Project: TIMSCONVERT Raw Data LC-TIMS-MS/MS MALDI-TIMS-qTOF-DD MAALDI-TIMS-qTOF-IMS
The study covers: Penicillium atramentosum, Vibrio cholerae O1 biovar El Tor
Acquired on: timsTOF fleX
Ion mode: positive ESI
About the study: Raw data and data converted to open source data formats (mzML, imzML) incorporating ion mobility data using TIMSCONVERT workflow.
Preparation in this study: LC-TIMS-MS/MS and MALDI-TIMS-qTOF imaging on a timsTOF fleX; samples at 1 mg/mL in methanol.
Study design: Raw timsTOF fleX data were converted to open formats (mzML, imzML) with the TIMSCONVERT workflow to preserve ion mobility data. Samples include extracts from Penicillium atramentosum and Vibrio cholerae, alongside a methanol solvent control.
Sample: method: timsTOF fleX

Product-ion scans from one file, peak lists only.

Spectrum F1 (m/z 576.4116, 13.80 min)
#Ion m/z;I
100.1151;175
147.0823;231
165.0903;189
277.2139;61
441.1138;248
448.2717;136
460.1025;167
494.3281;142
507.1357;123
559.3838;351
559.3912;223
560.1502;61
560.3934;178
574.4110;28
576.4048;340
576.4200;1000

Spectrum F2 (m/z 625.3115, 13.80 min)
#Ion m/z;I
157.0882;51
270.3191;63
355.1858;46
623.1981;44
623.3362;32
623.6913;23
625.3184;1000

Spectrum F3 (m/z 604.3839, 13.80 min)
#Ion m/z;I
112.0474;86
121.0675;225
163.0782;418
177.1294;1000
178.1340;103
207.1009;266
207.1055;552
263.1676;394
264.1734;119
475.2343;264
476.2407;167
520.1577;100
530.3417;111
531.2919;319
531.3065;138
532.3014;150
533.3154;74
587.3602;91
602.3993;142
604.3868;521

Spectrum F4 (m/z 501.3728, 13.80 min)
#Ion m/z;I
102.1253;285
102.1301;214
102.9430;71
103.1339;127
119.0537;238
299.1648;105
360.2098;81
360.2188;186
398.2998;269
400.2607;84
417.2310;251
421.3728;204
486.3533;71
494.7146;31
501.3694;303
501.3764;1000
501.3800;979

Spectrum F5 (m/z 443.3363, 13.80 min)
#Ion m/z;I
100.1151;104
125.0026;63
143.0152;79
199.0751;120
299.1621;71
299.1675;194
375.2118;56
375.2639;109
399.2497;79
399.2560;139
399.2718;69
400.2607;106
427.3071;66
428.3138;47
443.3336;1000

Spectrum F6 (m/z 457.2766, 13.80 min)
#Ion m/z;I
101.0597;53
101.0629;97
173.1164;94
195.1438;72
323.6527;11
331.1872;34
371.1304;83
411.0468;102
457.2731;555
457.2765;281
457.2799;1000
457.2832;674

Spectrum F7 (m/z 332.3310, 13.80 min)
#Ion m/z;I
119.0882;91
240.2729;151
332.3299;453
332.3356;1000

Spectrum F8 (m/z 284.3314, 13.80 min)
#Ion m/z;I
115.0870;55
116.1456;72
186.1311;80
186.2238;107
284.3340;1000

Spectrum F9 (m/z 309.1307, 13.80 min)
#Ion m/z;I
241.0426;93
287.0290;125
307.3432;108
309.1299;400
309.1327;1000

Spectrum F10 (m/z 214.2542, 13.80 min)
#Ion m/z;I
170.1930;140
214.2524;268
214.2547;1000
214.2570;694

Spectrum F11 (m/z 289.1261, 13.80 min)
#Ion m/z;I
183.9856;135
199.0595;149
249.1571;167
289.1264;793
289.1291;1000

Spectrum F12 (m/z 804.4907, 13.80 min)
#Ion m/z;I
105.0703;580
105.0719;349
121.0640;458
131.0892;410
133.0924;349
193.1248;297
508.0721;189
634.3804;260
730.7003;80
777.4789;292
787.4645;146
801.4951;179
804.4820;189
804.4865;646
804.4909;321
804.4954;1000

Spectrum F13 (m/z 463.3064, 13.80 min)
#Ion m/z;I
444.3324;261
461.2930;159
463.3045;928
463.3079;1000

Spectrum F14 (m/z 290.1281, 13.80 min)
#Ion m/z;I
216.0953;736
223.9923;1000
258.1467;802
259.1226;802
290.1295;763

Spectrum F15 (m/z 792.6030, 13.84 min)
#Ion m/z;I
128.1440;111
130.1608;1000
131.1633;59
790.6251;23
792.6036;46

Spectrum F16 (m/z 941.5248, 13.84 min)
#Ion m/z;I
345.0205;139
754.3226;146
807.4115;127
809.4199;158
871.4763;155
938.6013;82
939.5457;176
941.5181;297
941.5278;1000
941.5327;679

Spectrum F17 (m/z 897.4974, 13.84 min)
#Ion m/z;I
121.0675;361
650.4978;160
661.5433;55
745.4083;228
760.1888;132
764.0847;228
863.5358;247
864.5391;183
885.4806;110
892.5246;279
893.5352;219
894.5038;155
894.5605;301
895.4872;55
897.4886;1000

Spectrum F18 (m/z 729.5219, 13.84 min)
#Ion m/z;I
130.1626;63
421.3274;35
646.5821;47
661.5027;55
661.5433;186
662.5477;128
664.5708;38
685.4433;223
685.4557;54
686.3704;49
686.4407;1000
686.5194;55
687.3188;45
687.4472;467
687.4555;133
688.4503;44
689.4540;60
694.7171;38
704.4433;43
727.5640;34
727.6918;38

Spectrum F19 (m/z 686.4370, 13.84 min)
#Ion m/z;I
675.7675;20
686.4407;1000

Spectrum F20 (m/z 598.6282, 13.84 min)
#Ion m/z;I
201.1900;12
506.0829;13
598.6237;256
598.6275;603
598.6314;1000

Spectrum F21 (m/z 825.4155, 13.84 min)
#Ion m/z;I
117.0945;295
121.0693;568
123.9447;389
133.0851;372
165.0963;291
645.4254;235
685.4350;543
685.4391;517
685.4433;197
685.4474;256
685.4516;128
685.4888;235
686.4366;214
686.4449;291
686.4532;171
686.4614;171
687.3933;239
687.4306;278
777.4833;184
804.4999;214
813.3721;184
815.5143;214
823.2630;201
823.4172;141
825.4136;372
825.4182;1000
825.4227;419
825.4272;568

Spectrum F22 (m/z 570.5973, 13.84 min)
#Ion m/z;I
478.5333;90
570.5921;432
570.5997;1000
570.6034;616

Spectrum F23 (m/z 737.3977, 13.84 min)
#Ion m/z;I
111.0426;48
112.0507;129
112.0524;129
127.0391;137
128.0653;237
139.0741;125
156.0757;103
156.0777;105
156.0797;165
156.0816;109
170.0899;109
186.0901;78
227.1299;135
577.0842;70
597.2982;78
609.3386;54
720.7811;149
721.5747;60
734.5198;111
735.3338;95
735.4281;26
735.4667;24
735.4795;80
735.5095;62
737.3922;439
737.3964;404
737.4008;378
737.4050;1000

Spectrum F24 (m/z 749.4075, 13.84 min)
#Ion m/z;I
167.0064;92
271.1590;93
286.0794;101
461.2659;20
610.1892;18
611.3491;84
617.1141;108
679.3668;104
712.4390;130
735.5009;99
745.4385;53
747.2128;84
747.4029;110
747.4418;44
749.4002;465
749.4088;1000
749.4131;645
749.4175;359

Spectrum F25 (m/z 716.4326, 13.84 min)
#Ion m/z;I
105.0703;246
105.0719;913
105.0735;356
105.0816;205
109.1061;172
121.0658;202
121.0675;195
122.0729;140
131.0729;207
133.0851;260
133.0888;170
133.0906;188
133.0943;140
147.0823;113
147.0842;172
164.0827;156
182.1085;115
557.3337;133
676.3798;120
699.3732;129
699.3941;166
699.4192;122
700.4017;186
701.4225;124
716.4306;418
716.4348;269
716.4391;1000
716.4433;681

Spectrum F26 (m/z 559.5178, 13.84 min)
#Ion m/z;I
102.1269;135
559.5221;1000

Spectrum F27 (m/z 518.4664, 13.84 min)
#Ion m/z;I
95.0899;83
98.0623;89
102.1285;90
130.1608;37
198.1509;128
211.1802;27
518.4651;539
518.4723;1000

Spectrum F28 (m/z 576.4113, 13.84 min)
#Ion m/z;I
113.1339;212
121.0675;130
148.9317;38
167.0963;235
191.1096;205
439.1511;41
447.2652;263
557.4158;164
559.3875;294
560.3896;140
574.3731;133
576.4048;1000
576.4163;573

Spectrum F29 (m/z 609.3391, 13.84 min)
#Ion m/z;I
609.3386;135
609.3424;1000
609.3463;164
609.3698;9

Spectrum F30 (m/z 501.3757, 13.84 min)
#Ion m/z;I
102.1301;625
103.1339;195
103.1355;150
229.9297;292
343.2206;311
403.3238;259
463.2807;131
501.3694;187
501.3764;1000
